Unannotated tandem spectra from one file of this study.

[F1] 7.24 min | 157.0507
<mz_values>65.0131 66.0333 90.0080 90.0332 91.0285 105.0444 106.0394 118.0395 119.0473 132.0551</mz_values>
<intensity_values>1000 102 435 114 421 108 331 383 520 659</intensity_values>

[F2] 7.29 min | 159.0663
<mz_values>65.0131 90.0081 91.0285 106.0395 118.0394 119.0472 132.0552 133.0506 144.0436 159.0663</mz_values>
<intensity_values>289 217 212 248 378 199 1000 128 64 655</intensity_values>

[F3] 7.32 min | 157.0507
<mz_values>65.0132 67.0288 90.0083 91.0287 105.0444 106.0396 118.0396 119.0477 132.0552 133.0502</mz_values>
<intensity_values>343 71 244 333 127 302 504 329 1000 140</intensity_values>

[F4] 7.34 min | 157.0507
<mz_values>65.0131 66.0084 67.0287 90.0084 91.0288 106.0392 118.0400 119.0476 132.0555 144.0430</mz_values>
<intensity_values>1000 130 230 488 471 339 409 841 489 219</intensity_values>

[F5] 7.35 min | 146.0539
<mz_values>81.0444 92.0242 99.9247 101.9322 105.0448 115.9193 116.9193 118.0398 119.0432 146.0544</mz_values>
<intensity_values>103 95 92 303 501 109 1000 142 540 280</intensity_values>

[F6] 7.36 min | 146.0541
<mz_values>81.0442 92.0237 99.9238 101.9321 105.0444 106.0393 116.9193 117.9176 118.0394 119.0437</mz_values>
<intensity_values>360 113 115 122 644 132 1000 127 155 574</intensity_values>

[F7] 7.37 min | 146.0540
<mz_values>81.0444 101.9323 105.0441 106.0395 115.9193 116.9194 118.0396 119.0347 119.0431 146.0551</mz_values>
<intensity_values>147 461 622 134 102 1000 108 100 607 126</intensity_values>

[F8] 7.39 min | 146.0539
<mz_values>81.0440 92.0236 101.9322 105.0444 106.0397 116.9192 118.0397 119.0345 119.0437 146.0543</mz_values>
<intensity_values>327 121 312 922 134 1000 130 162 697 339</intensity_values>

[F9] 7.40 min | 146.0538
<mz_values>65.0132 81.0444 90.0086 99.9242 101.9321 105.0444 106.0393 116.9191 117.9267 119.0432</mz_values>
<intensity_values>148 451 167 209 210 486 157 1000 137 176</intensity_values>

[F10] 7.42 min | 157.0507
<mz_values>65.0129 65.9971 67.0287 90.0082 91.0285 92.0237 106.0394 118.0396 119.0474 132.0550</mz_values>
<intensity_values>941 145 158 530 461 143 425 414 1000 515</intensity_values>

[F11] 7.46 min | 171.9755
<mz_values>64.0177 65.0132 66.0086 83.0237 89.0132 90.0081 106.0397 129.0318 130.0396 171.9794</mz_values>
<intensity_values>53 432 189 380 299 49 1000 258 797 108</intensity_values>

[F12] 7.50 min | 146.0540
<mz_values>65.0130 81.0442 83.0233 101.9326 105.0444 106.0391 116.9193 118.0396 119.0426 146.0544</mz_values>
<intensity_values>153 259 156 182 1000 171 524 145 647 144</intensity_values>

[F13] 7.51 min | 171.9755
<mz_values>65.0132 66.0084 83.0238 89.0133 106.0397 130.0397 131.0349 145.0508</mz_values>
<intensity_values>125 123 246 45 1000 638 85 95</intensity_values>

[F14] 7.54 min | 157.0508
<mz_values>65.0131 90.0082 91.0284 106.0396 118.0398 119.0474 132.0186 132.0554 133.0505</mz_values>
<intensity_values>172 185 166 200 259 159 44 1000 64</intensity_values>

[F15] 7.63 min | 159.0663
<mz_values>65.0132 67.0287 90.0083 90.0332 91.0287 106.0394 118.0398 119.0474 132.0551 159.0667</mz_values>
<intensity_values>1000 275 472 237 494 337 597 856 769 356</intensity_values>

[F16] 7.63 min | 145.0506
<mz_values>65.0131 65.9973 81.0445 92.0240 105.0445 106.0399 116.9189 118.0393 119.0347 119.0437</mz_values>
<intensity_values>175 139 497 126 889 132 137 202 142 1000</intensity_values>

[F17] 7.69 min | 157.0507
<mz_values>65.0130 66.0084 90.0085 91.0286 106.0392 118.0394 119.0472 132.0192 132.0553 133.0504</mz_values>
<intensity_values>153 48 202 205 178 333 160 64 1000 100</intensity_values>

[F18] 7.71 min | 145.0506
<mz_values>65.0133 65.9971 81.0442 82.0394 105.0443 106.0395 118.0396 119.0239 119.0345 119.0434</mz_values>
<intensity_values>119 146 377 108 1000 121 151 139 220 787</intensity_values>

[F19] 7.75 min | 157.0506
<mz_values>65.0131 90.0082 91.0288 106.0396 118.0398 119.0476 132.0187 132.0553 133.0505</mz_values>
<intensity_values>169 103 182 204 272 155 112 1000 123</intensity_values>

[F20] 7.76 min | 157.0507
<mz_values>65.0129 90.0081 91.0289 105.0443 106.0394 118.0396 119.0472 132.0188 132.0552 133.0505</mz_values>
<intensity_values>194 84 163 41 195 324 188 46 1000 89</intensity_values>

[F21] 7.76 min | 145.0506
<mz_values>50.9099 81.0442 82.0393 92.0237 105.0443 118.0390 119.0236 119.0342 119.0436</mz_values>
<intensity_values>140 281 178 190 1000 139 132 166 988</intensity_values>

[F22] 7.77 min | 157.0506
<mz_values>65.0131 90.0085 91.0287 105.0444 106.0394 118.0399 119.0475 132.0553 133.0507 144.0427</mz_values>
<intensity_values>409 246 302 66 338 403 377 1000 126 81</intensity_values>

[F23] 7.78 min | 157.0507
<mz_values>65.0130 66.0085 90.0080 91.0287 106.0398 118.0398 119.0478 132.0552 133.0502</mz_values>
<intensity_values>159 46 83 150 168 281 164 1000 116</intensity_values>

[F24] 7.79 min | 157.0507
<mz_values>64.0179 65.0130 66.0084 90.0082 90.0335 91.0285 106.0396 118.0398 119.0474 132.0553</mz_values>
<intensity_values>242 1000 130 482 137 414 274 343 741 618</intensity_values>

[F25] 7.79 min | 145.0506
<mz_values>65.0132 65.9972 77.0127 81.0443 90.0087 92.0240 105.0444 106.0395 118.0397 119.0435</mz_values>
<intensity_values>330 109 85 520 100 84 1000 139 91 715</intensity_values>

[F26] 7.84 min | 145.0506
<mz_values>68.9916 81.0447 105.0443 119.0345 119.0432</mz_values>
<intensity_values>164 258 1000 228 716</intensity_values>

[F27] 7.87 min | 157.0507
<mz_values>64.0178 65.0131 67.0287 89.0131 90.0082 91.0288 106.0395 118.0396 119.0473 132.0551</mz_values>
<intensity_values>251 1000 311 239 744 667 356 316 716 709</intensity_values>

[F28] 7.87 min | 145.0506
<mz_values>65.0133 81.0444 92.0240 105.0443 110.8795 118.0396 119.0431 120.0564</mz_values>
<intensity_values>144 193 142 746 81 196 1000 92</intensity_values>

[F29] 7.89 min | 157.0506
<mz_values>65.0132 66.0082 90.0083 91.0287 106.0395 118.0397 119.0474 132.0192 132.0554 133.0509</mz_values>
<intensity_values>138 42 182 151 237 402 204 121 1000 134</intensity_values>

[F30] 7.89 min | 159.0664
<mz_values>64.0178 65.0131 90.0082 91.0285 105.0445 106.0393 118.0393 119.0473 132.0552 159.0664</mz_values>
<intensity_values>211 976 751 458 227 459 567 1000 896 475</intensity_values>

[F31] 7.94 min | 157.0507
<mz_values>64.0179 65.0131 90.0082 90.0335 91.0286 106.0397 118.0397 119.0475 123.9005 132.0552</mz_values>
<intensity_values>161 836 1000 200 416 214 212 581 198 502</intensity_values>

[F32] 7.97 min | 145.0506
<mz_values>65.0130 65.9971 79.9206 81.0442 83.0233 105.0445 105.0516 118.0395 119.0234 119.0436</mz_values>
<intensity_values>113 116 95 397 102 1000 148 194 141 868</intensity_values>

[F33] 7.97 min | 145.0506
<mz_values>64.0176 65.0133 77.0124 81.0441 82.0398 92.0241 105.0441 106.0399 118.0401 119.0435</mz_values>
<intensity_values>201 217 147 732 167 241 967 296 175 1000</intensity_values>

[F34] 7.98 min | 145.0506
<mz_values>65.0132 65.9970 81.0443 83.0239 92.0236 105.0442 106.0402 118.0394 119.0433 120.0556</mz_values>
<intensity_values>208 177 218 141 147 1000 137 245 910 172</intensity_values>

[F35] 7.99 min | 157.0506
<mz_values>50.0023 65.0132 90.0083 90.0331 91.0284 104.0235 106.0396 118.0391 119.0473 132.0553</mz_values>
<intensity_values>150 1000 760 136 444 116 291 467 741 629</intensity_values>

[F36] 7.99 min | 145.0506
<mz_values>64.0180 65.0131 65.9970 81.0442 105.0442 119.0432</mz_values>
<intensity_values>269 776 231 1000 896 281</intensity_values>

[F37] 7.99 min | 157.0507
<mz_values>65.0132 66.0083 90.0085 91.0286 106.0396 118.0397 119.0472 132.0193 132.0552 133.0501</mz_values>
<intensity_values>195 75 174 177 244 364 178 143 1000 169</intensity_values>

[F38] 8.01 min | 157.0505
<mz_values>65.0131 81.0444 90.0082 91.0286 105.0445 106.0395 118.0395 119.0479 132.0555 133.0504</mz_values>
<intensity_values>166 63 190 190 46 237 325 118 1000 115</intensity_values>

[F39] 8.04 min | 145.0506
<mz_values>56.0164 65.0130 65.9969 81.0443 105.0445 119.0436 125.9125</mz_values>
<intensity_values>94 98 196 409 864 1000 125</intensity_values>

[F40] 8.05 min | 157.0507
<mz_values>65.0132 90.0084 91.0286 106.0397 118.0395 119.0474 132.0188 132.0553 133.0503 144.0424</mz_values>
<intensity_values>203 178 176 220 345 165 107 1000 115 77</intensity_values>

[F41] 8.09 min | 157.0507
<mz_values>65.0132 90.0084 91.0287 106.0395 118.0396 119.0475 132.0188 132.0552 133.0504 144.0426</mz_values>
<intensity_values>284 209 191 251 336 216 84 1000 146 50</intensity_values>

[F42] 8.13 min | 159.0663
<mz_values>65.0131 90.0087 91.0286 97.0646 106.0395 118.0395 123.9007 132.0554 133.0502 159.0661</mz_values>
<intensity_values>83 77 144 68 196 201 163 1000 58 885</intensity_values>

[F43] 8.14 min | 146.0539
<mz_values>101.9322 105.0439 116.9193 119.0431</mz_values>
<intensity_values>189 312 1000 203</intensity_values>

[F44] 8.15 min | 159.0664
<mz_values>65.0131 90.0085 91.0285 102.9869 106.0395 116.9269 118.0392 119.0471 132.0555 159.0661</mz_values>
<intensity_values>934 362 560 373 380 578 563 507 1000 472</intensity_values>

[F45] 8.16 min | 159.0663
<mz_values>65.0133 102.9873 106.0395 114.9326 115.9194 116.9274 118.0397 130.9823 132.0553 159.0663</mz_values>
<intensity_values>115 244 156 113 138 187 289 1000 978 985</intensity_values>

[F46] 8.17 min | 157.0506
<mz_values>86.9921 102.9872 114.9326 114.9869 115.9194 116.9271 118.0395 119.0470 130.9821 132.0551</mz_values>
<intensity_values>93 1000 176 80 129 314 93 74 861 193</intensity_values>

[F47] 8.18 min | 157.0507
<mz_values>65.0132 86.9924 102.9873 106.0396 114.9327 115.9193 116.9271 119.0473 130.9823 132.0551</mz_values>
<intensity_values>94 140 1000 46 163 72 284 46 166 51</intensity_values>

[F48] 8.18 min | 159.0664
<mz_values>86.9922 102.9872 114.9328 114.9872 115.9193 116.9271 130.9821 132.0553 159.0663</mz_values>
<intensity_values>43 224 43 84 47 65 1000 53 70</intensity_values>

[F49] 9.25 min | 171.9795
<mz_values>126.8798 127.8801 128.8766 141.9812 153.9953 171.9794</mz_values>
<intensity_values>34 121 772 39 95 1000</intensity_values>
